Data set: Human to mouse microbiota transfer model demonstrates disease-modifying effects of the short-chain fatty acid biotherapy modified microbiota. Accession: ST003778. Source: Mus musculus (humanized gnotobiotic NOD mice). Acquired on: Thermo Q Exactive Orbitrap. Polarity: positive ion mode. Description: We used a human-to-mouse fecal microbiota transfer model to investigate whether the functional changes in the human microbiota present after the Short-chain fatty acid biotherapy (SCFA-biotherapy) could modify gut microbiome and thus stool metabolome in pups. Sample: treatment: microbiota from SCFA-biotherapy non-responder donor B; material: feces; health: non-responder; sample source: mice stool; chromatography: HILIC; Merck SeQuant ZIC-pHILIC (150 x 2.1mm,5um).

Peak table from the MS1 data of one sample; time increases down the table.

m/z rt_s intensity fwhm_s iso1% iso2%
491.2955 222 4.1e6 24 28 -
433.2421 222 4.0e6 68 - -
396.1844 222 3.9e6 16 19 -
389.3090 222 2.0e6 44 - -
313.2012 222 1.3e6 16 - -
402.2858 222 1.2e6 43 - -
236.1134 223 4.8e6 21 - -
371.2792 223 3.4e6 39 - -
369.2633 223 2.6e6 36 - -
277.1808 223 1.9e6 18 - -
406.2960 223 1.3e6 27 - -
353.2083 223 1.3e6 49 - -
448.2517 223 1.2e6 14 - -
514.2919 223 1.2e6 33 - -
387.1922 223 1.2e6 24 - -
443.3179 223 1.1e6 66 - -
680.4236 223 1.1e6 51 - -
582.3079 223 1.1e6 12 - -
475.3424 223 9.9e5 20 - -
415.2120 224 5.1e6 59 38 -
474.3600 224 1.6e6 49 - -
488.2399 224 1.6e6 48 - -
269.2119 224 1.5e6 32 - -
318.2731 224 1.5e6 18 - -
159.0657 224 1.2e6 24 - -
123.1171 224 1.1e6 66 - -
313.2379 225 4.8e6 25 21 -
703.4090 225 2.5e6 28 - -
334.2961 225 2.4e6 23 - -
367.2478 225 1.7e6 39 - -
323.2583 225 1.6e6 74 - -
335.1974 225 1.4e6 16 - -
223.0972 225 1.4e6 20 - -
345.2428 225 1.3e6 41 - -
177.0552 225 1.3e6 65 - -
558.4002 225 1.3e6 27 - -
615.3398 225 1.1e6 31 - -
344.2427 225 1.1e6 11 - -
474.3005 225 1.0e6 27 - -
501.3095 226 1.3e6 25 - -
